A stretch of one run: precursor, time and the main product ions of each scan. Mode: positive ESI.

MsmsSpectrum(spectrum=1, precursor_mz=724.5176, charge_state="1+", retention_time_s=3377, mz=np.array([361.2859, 364.2654, 600.6138, 706.5499]), intensity=np.array([30, 100, 7, 14]))

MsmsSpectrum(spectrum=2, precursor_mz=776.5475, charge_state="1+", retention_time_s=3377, mz=np.array([91.0530, 93.0686, 95.0843, 105.0688, 107.0841, 109.0997, 119.0840, 121.0994, 131.0836, 133.0990, 145.0992, 184.0705, 185.0741, 198.0856, 292.2954, 387.2841, 390.2714]), intensity=np.array([5, 7, 7, 5, 6, 4, 6, 4, 4, 5, 4, 90, 8, 11, 15, 100, 22]))

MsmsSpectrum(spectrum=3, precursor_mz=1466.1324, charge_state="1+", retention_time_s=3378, mz=np.array([706.5778, 708.2826, 720.6193, 745.5259, 746.9598, 760.5349, 763.6137, 774.8702, 943.8110, 953.8210]), intensity=np.array([100, 8, 15, 3, 16, 96, 3, 8, 7, 7]))

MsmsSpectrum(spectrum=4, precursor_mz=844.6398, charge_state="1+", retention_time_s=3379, mz=np.array([184.0850, 265.0120, 398.1765, 464.3015, 478.2923, 520.4706, 536.3650, 562.1289, 577.5233, 590.8311, 661.5645, 784.7596, 785.5659, 799.8153, 826.6827, 827.6738]), intensity=np.array([7, 12, 6, 15, 7, 9, 5, 6, 10, 6, 4, 14, 100, 11, 14, 10]))

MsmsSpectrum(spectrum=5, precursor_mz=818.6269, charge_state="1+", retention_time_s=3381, mz=np.array([184.0355, 309.0089, 508.4862, 552.5222, 605.8403, 635.5398, 758.9646, 759.7191, 774.0482, 800.3741]), intensity=np.array([100, 5, 6, 9, 8, 11, 28, 88, 5, 4]))

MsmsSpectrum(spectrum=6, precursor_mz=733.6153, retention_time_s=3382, mz=np.array([184.0815, 265.1806, 266.2911, 267.2709, 292.2801, 293.3066, 447.6803, 518.7321, 587.8754, 623.4778, 646.4001, 689.4902, 690.6499]), intensity=np.array([80, 36, 100, 20, 74, 57, 17, 5, 27, 20, 9, 15, 23]))

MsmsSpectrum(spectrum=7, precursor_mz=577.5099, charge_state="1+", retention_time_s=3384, mz=np.array([93.0688, 95.0844, 97.1000, 107.0842, 109.0998, 111.1155, 121.0996, 123.1153, 135.1150, 137.1306, 149.1304, 151.1463, 153.1252, 163.1459, 165.1613, 247.2386, 265.2485, 577.5096]), intensity=np.array([18, 100, 35, 16, 62, 13, 36, 24, 34, 7, 14, 5, 4, 4, 4, 4, 6, 7]))

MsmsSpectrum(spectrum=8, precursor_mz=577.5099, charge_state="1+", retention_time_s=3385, mz=np.array([135.1326, 136.1085, 137.1479, 149.1916, 163.1131, 205.2155, 209.1839, 221.1772, 239.2479, 240.2193, 245.2534, 247.2229, 249.2469, 265.2635, 283.3157, 289.1938, 341.2252, 367.2934, 465.4533, 479.2953, 503.5280, 504.5945, 521.8087]), intensity=np.array([15, 4, 9, 16, 9, 6, 7, 7, 67, 20, 17, 32, 7, 100, 7, 14, 9, 5, 12, 11, 10, 11, 7]))

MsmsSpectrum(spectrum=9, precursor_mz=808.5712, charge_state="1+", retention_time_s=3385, mz=np.array([146.9797, 184.0706, 265.2491, 467.2464, 603.5258, 625.5074, 749.4988, 808.5711]), intensity=np.array([100, 26, 5, 7, 41, 70, 16, 6]))

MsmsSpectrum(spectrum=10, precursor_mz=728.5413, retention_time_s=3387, mz=np.array([146.9795, 184.0701, 337.2685, 338.2727, 339.2748, 390.2681, 391.2723, 392.2756, 523.5001, 545.4859, 587.5178, 669.4734, 728.5469]), intensity=np.array([25, 9, 23, 41, 21, 4, 5, 5, 37, 9, 6, 100, 34]))

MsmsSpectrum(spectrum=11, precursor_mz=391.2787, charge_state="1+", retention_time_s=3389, mz=np.array([243.1591, 293.3432, 335.2829]), intensity=np.array([6, 100, 19]))

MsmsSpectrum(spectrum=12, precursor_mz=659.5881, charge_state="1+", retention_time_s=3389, mz=np.array([93.0687, 95.0843, 97.1000, 99.0792, 105.0687, 107.0842, 109.0998, 111.1154, 121.0995, 123.1152, 125.0944, 125.1306, 133.0996, 135.1149, 137.1305, 139.1098, 147.1146, 149.1303, 151.1461, 161.1301, 163.1458, 165.1617, 175.1454, 189.1607, 205.1915, 219.2080, 249.2550, 267.2651, 301.2840, 321.3141, 659.5891]), intensity=np.array([9, 61, 22, 3, 3, 8, 41, 12, 19, 22, 7, 2, 5, 15, 11, 2, 6, 6, 4, 4, 2, 3, 6, 3, 5, 3, 2, 7, 6, 2, 100]))

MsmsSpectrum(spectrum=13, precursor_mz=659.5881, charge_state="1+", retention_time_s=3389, mz=np.array([214.1440, 245.2608, 265.2927, 267.2739, 302.0936, 320.1610, 378.3756, 385.3411, 395.1952, 473.5461, 567.6647, 586.6736]), intensity=np.array([34, 15, 91, 37, 35, 21, 19, 42, 53, 88, 17, 100]))

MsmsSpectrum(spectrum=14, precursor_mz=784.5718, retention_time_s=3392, mz=np.array([184.0443, 486.4592, 488.3658, 579.5424, 600.6260, 601.6998, 724.7190, 725.6140, 726.3665, 750.1926]), intensity=np.array([24, 4, 4, 8, 11, 26, 26, 100, 8, 8]))

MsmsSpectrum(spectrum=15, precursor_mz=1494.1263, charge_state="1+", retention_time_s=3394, mz=np.array([706.6477, 707.7129, 708.6399, 731.7556, 732.6234, 733.6041, 734.6226, 748.6243, 760.6354, 761.7247, 762.7542, 774.6265, 775.6125, 786.7407, 787.7362, 788.6868, 801.7812, 917.6904, 943.7581, 944.6448, 1434.1140, 1435.3438]), intensity=np.array([19, 20, 3, 3, 18, 24, 79, 13, 100, 16, 4, 17, 4, 13, 16, 5, 3, 5, 12, 8, 4, 6]))

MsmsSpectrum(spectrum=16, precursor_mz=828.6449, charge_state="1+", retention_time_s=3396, mz=np.array([184.0916, 185.0436, 217.0593, 315.2074, 333.3947, 353.3034, 354.0972, 383.0311, 446.4657, 489.1971, 490.3858, 500.4706, 523.5574, 536.6509, 566.1675, 603.4146, 623.4230, 625.2585, 633.5132, 643.6395, 645.7097, 666.6503, 687.7727, 730.9182, 769.3647, 770.0341, 786.3302, 796.7053, 810.6924, 811.5565, 812.7698]), intensity=np.array([100, 6, 8, 5, 9, 8, 10, 13, 10, 9, 4, 15, 3, 7, 9, 33, 8, 12, 8, 32, 9, 9, 70, 10, 66, 3, 7, 8, 20, 13, 6]))

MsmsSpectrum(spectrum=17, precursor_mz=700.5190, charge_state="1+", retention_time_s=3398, mz=np.array([337.2765, 364.2852, 390.3244, 682.5616]), intensity=np.array([27, 100, 5, 15]))

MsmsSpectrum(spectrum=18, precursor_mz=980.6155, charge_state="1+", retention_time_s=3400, mz=np.array([283.3283, 309.3201, 327.8516, 355.1314, 553.9036, 694.2095, 740.4244, 767.6271, 844.0116, 920.5765, 921.8783, 961.7487, 964.4818]), intensity=np.array([100, 38, 24, 26, 34, 18, 14, 40, 9, 33, 53, 8, 24]))

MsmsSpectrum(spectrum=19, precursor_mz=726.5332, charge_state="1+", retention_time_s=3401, mz=np.array([337.2778, 364.2661, 365.3190, 388.2832, 390.2711, 585.5679, 708.5591]), intensity=np.array([21, 4, 3, 6, 100, 28, 15]))

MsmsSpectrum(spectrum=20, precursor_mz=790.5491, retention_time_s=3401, mz=np.array([183.9881, 185.0616, 186.0033, 605.5620, 606.2819, 649.5779, 731.5276, 747.5901]), intensity=np.array([17, 9, 9, 100, 4, 4, 47, 5]))

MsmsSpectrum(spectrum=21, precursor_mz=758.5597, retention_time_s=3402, mz=np.array([184.0144, 292.2251, 294.3539, 547.7201, 612.5063, 633.4655, 634.6780, 635.6473, 660.7592, 698.7345, 699.6115, 716.4778]), intensity=np.array([61, 79, 26, 6, 21, 5, 100, 4, 4, 6, 11, 8]))

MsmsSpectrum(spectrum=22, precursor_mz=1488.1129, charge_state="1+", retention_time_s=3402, mz=np.array([578.7076, 603.4486, 693.6629, 706.7324, 716.4735, 717.6760, 718.5770, 719.5601, 724.5569, 728.0250, 743.6471, 744.7050, 745.6820, 753.4144, 756.6232, 757.6702, 758.6462, 768.7837, 769.6016, 770.6794, 784.1567, 794.5555, 795.6215, 834.9005, 846.8751, 854.6851, 885.6722, 910.7339, 934.8116, 952.8887, 969.8085, 1216.8435, 1427.1788, 1428.1803, 1455.2120, 1476.6733]), intensity=np.array([7, 14, 6, 3, 4, 4, 100, 32, 14, 6, 19, 74, 22, 7, 15, 12, 7, 18, 22, 47, 5, 11, 8, 4, 7, 8, 16, 4, 7, 18, 4, 6, 6, 14, 5, 5]))

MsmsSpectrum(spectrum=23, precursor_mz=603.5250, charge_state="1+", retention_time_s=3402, mz=np.array([91.0531, 93.0687, 95.0844, 97.0637, 97.1000, 107.0842, 109.0998, 111.0791, 111.1154, 113.0947, 121.0996, 123.1152, 135.1149, 137.1305, 149.1304, 151.1460, 153.1251, 163.1459, 165.1615, 177.1609, 191.1766, 247.2386, 265.2490, 603.5265]), intensity=np.array([4, 31, 100, 5, 49, 28, 65, 6, 18, 4, 64, 20, 54, 6, 25, 5, 4, 9, 5, 3, 3, 10, 12, 6]))

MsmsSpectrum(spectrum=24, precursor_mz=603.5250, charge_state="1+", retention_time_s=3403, mz=np.array([135.0298, 149.0898, 151.1035, 163.1382, 165.1439, 247.1977, 265.2238, 266.2165, 303.2791, 321.2416, 529.5675, 547.6114]), intensity=np.array([7, 7, 5, 4, 4, 18, 100, 9, 4, 30, 17, 5]))

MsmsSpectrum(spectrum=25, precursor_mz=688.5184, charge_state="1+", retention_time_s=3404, mz=np.array([95.0844, 121.0996, 135.1149, 266.2804, 311.2539, 325.2694, 339.2846, 350.2410, 364.2563]), intensity=np.array([4, 4, 4, 7, 7, 100, 41, 6, 15]))

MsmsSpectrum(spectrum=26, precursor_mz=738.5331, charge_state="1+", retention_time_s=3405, mz=np.array([91.0531, 93.0687, 95.0844, 97.0636, 105.0685, 107.0841, 109.0998, 117.0682, 119.0840, 121.0995, 129.0529, 131.0837, 133.0993, 135.1149, 143.0836, 145.0992, 147.1147, 149.1305, 157.0990, 159.1144, 161.1303, 171.1144, 175.1456, 184.0707, 185.0744, 185.1296, 186.0750, 187.1454, 203.1764, 269.2226, 280.2961, 298.3067, 349.2687, 361.2690, 375.2845, 378.2715]), intensity=np.array([13, 11, 14, 5, 13, 11, 7, 7, 20, 13, 17, 10, 15, 7, 3, 6, 9, 3, 7, 3, 5, 7, 6, 26, 10, 4, 9, 3, 20, 9, 25, 3, 4, 100, 5, 44]))

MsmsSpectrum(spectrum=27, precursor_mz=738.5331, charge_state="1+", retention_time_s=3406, mz=np.array([347.1057, 378.3454, 390.3131, 457.2851, 471.1345, 475.4182, 499.3468, 558.6982, 640.6925, 679.6185, 719.5375, 723.3796]), intensity=np.array([64, 28, 54, 100, 48, 34, 56, 45, 25, 41, 56, 64]))

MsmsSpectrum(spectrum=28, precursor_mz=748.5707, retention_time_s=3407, mz=np.array([183.9790, 185.0115, 553.5100, 565.8350, 624.8120, 625.6193, 705.5294, 706.4304]), intensity=np.array([76, 13, 12, 11, 10, 100, 13, 6]))

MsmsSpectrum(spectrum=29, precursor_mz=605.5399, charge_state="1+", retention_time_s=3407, mz=np.array([93.0688, 94.0721, 95.0844, 96.0877, 97.0638, 97.1000, 98.1033, 107.0842, 108.0876, 109.0998, 110.1031, 111.0792, 111.1154, 112.1186, 121.0996, 122.1029, 123.1153, 124.1185, 125.1308, 135.1150, 136.1184, 137.1305, 139.1100, 149.1304, 150.1337, 151.1460, 152.1494, 153.1253, 163.1460, 165.1616, 247.2386, 248.2418, 265.2489, 266.2523, 267.2668, 605.5383]), intensity=np.array([14, 2, 73, 12, 3, 41, 7, 14, 3, 51, 9, 3, 23, 4, 40, 11, 23, 4, 4, 40, 11, 10, 3, 19, 6, 9, 3, 6, 7, 5, 14, 6, 28, 16, 5, 100]))

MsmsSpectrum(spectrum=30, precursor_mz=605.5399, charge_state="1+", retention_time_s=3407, mz=np.array([135.0683, 136.0397, 137.0792, 149.0679, 151.0852, 163.1100, 165.1260, 247.2140, 248.2172, 249.2643, 265.2412, 266.2194, 267.2127, 321.2707, 322.2770, 323.3255, 530.5615, 531.5613, 548.5443, 549.4805, 605.5377]), intensity=np.array([3, 1, 1, 2, 2, 1, 1, 6, 5, 2, 33, 25, 9, 7, 7, 3, 6, 6, 1, 2, 100]))

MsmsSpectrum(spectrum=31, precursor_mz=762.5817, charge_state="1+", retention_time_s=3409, mz=np.array([184.0191, 184.9933, 185.9713, 378.2341, 385.2671, 744.5564]), intensity=np.array([100, 31, 11, 18, 6, 4]))

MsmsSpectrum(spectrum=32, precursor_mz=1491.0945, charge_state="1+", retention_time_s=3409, mz=np.array([706.5006, 719.6624, 720.6428, 730.6160, 731.7538, 732.6553, 733.6526, 734.6971, 744.7131, 745.7263, 746.7368, 747.7291, 748.8329, 758.6586, 759.9834, 760.6536, 761.6737, 762.6073, 772.7816, 773.6631, 774.7784, 786.6638, 787.6927, 800.6409, 831.8571, 889.7581, 943.6166, 969.7418, 1346.8160, 1433.2915]), intensity=np.array([45, 4, 7, 10, 13, 100, 5, 4, 7, 6, 17, 7, 5, 4, 12, 86, 22, 4, 3, 4, 18, 39, 6, 7, 3, 3, 10, 8, 3, 9]))

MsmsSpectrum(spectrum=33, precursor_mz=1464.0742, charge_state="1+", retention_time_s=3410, mz=np.array([308.0995, 605.2705, 693.5219, 714.2140, 718.7159, 719.7288, 720.7263, 731.7943, 732.6888, 745.6758, 746.6395, 760.7900, 770.7285, 784.7958, 875.8003, 901.8091, 915.7208, 927.8208, 941.1721, 943.5618, 994.0730, 1404.1510, 1444.7161]), intensity=np.array([7, 14, 25, 6, 59, 15, 10, 21, 100, 35, 49, 12, 27, 8, 18, 9, 6, 5, 5, 11, 9, 18, 6]))

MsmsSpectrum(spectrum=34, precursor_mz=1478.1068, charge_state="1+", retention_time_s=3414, mz=np.array([692.6460, 706.6894, 717.8267, 718.6452, 719.6601, 732.6716, 733.6769, 734.6357, 744.7191, 745.6546, 746.6526, 760.7070, 774.7368, 786.6499, 787.7341, 943.7367, 969.7317, 1419.1219]), intensity=np.array([24, 5, 9, 100, 3, 23, 8, 13, 22, 15, 6, 77, 11, 27, 4, 10, 4, 10]))

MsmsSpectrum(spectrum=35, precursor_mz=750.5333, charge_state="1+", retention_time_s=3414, mz=np.array([91.0531, 93.0687, 95.0844, 97.0637, 105.0685, 107.0841, 109.0998, 117.0684, 119.0840, 121.0996, 129.0530, 129.0681, 131.0838, 133.0994, 135.1150, 145.0992, 147.1149, 157.0990, 159.1146, 161.1302, 171.1144, 173.1301, 175.1458, 184.0707, 185.0744, 185.1296, 201.1607, 203.1765, 266.2805, 294.3116, 359.2534, 361.2689, 364.2564, 387.2844, 390.2718, 392.2872]), intensity=np.array([14, 14, 14, 4, 11, 11, 6, 9, 16, 13, 9, 4, 13, 11, 6, 8, 7, 4, 7, 4, 4, 5, 3, 30, 5, 4, 6, 5, 12, 10, 46, 14, 22, 100, 6, 19]))

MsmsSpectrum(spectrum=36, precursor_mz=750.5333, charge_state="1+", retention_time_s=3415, mz=np.array([359.3055, 361.2645, 364.2298, 387.2642, 390.2497, 392.2838, 393.0644, 609.6010, 626.5719, 732.5519]), intensity=np.array([22, 6, 100, 39, 25, 87, 4, 8, 3, 31]))

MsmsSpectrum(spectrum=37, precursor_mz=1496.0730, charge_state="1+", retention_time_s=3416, mz=np.array([708.5703, 732.6985, 733.7148, 734.6063, 735.5699, 736.6804, 748.5945, 749.6799, 760.6487, 761.6513, 762.6313, 763.5390, 774.6224, 775.7006, 787.5023, 788.6779, 789.6736, 918.8177, 944.0298, 1436.2018]), intensity=np.array([4, 8, 11, 71, 78, 13, 10, 10, 70, 100, 26, 4, 8, 19, 6, 4, 4, 6, 8, 14]))

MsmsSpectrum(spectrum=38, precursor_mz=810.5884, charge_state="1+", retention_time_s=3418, mz=np.array([184.0093, 264.3335, 618.7102, 630.6895, 631.4399, 632.7378, 648.6964, 751.5510]), intensity=np.array([13, 6, 3, 100, 3, 8, 55, 10]))

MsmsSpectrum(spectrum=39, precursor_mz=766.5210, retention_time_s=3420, mz=np.array([184.0818, 406.2621, 482.9511, 526.5516, 562.2673, 578.9542, 583.5394, 603.8394, 604.8793, 625.6222, 643.5581, 668.3954, 707.5552, 723.5122, 742.3109]), intensity=np.array([40, 3, 6, 9, 5, 5, 4, 4, 5, 46, 8, 12, 32, 100, 3]))

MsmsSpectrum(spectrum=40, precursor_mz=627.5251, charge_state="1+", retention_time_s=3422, mz=np.array([91.0531, 93.0688, 95.0844, 97.0636, 97.1000, 105.0686, 107.0842, 109.0998, 111.1155, 117.0684, 119.0841, 121.0997, 123.0788, 123.1153, 129.0681, 131.0838, 133.0994, 135.1150, 137.1306, 143.0835, 145.0993, 147.1148, 157.0992, 159.1145, 161.1304, 171.1144, 175.1458, 185.1300, 203.1764, 267.2645, 269.2224, 341.3007, 395.3105, 627.5253]), intensity=np.array([23, 13, 37, 4, 12, 18, 9, 20, 6, 10, 27, 11, 4, 12, 4, 9, 20, 5, 6, 4, 6, 9, 5, 3, 5, 5, 5, 4, 20, 6, 4, 100, 10, 33]))

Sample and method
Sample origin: Homo sapiens
Acquired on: LTQ Orbitrap Velos
Sample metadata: extract: MPLEx chloroform/methanol, organic phase (lipids); time: 48 h; method: lipidomics LC-MS/MS, positive mode, C18 column, LTQ Orbitrap Velos; treatment: pandemic H1N1 influenza virus (Cal04); material: cultured lung cells, lipid extract; strain: Calu-3
Title: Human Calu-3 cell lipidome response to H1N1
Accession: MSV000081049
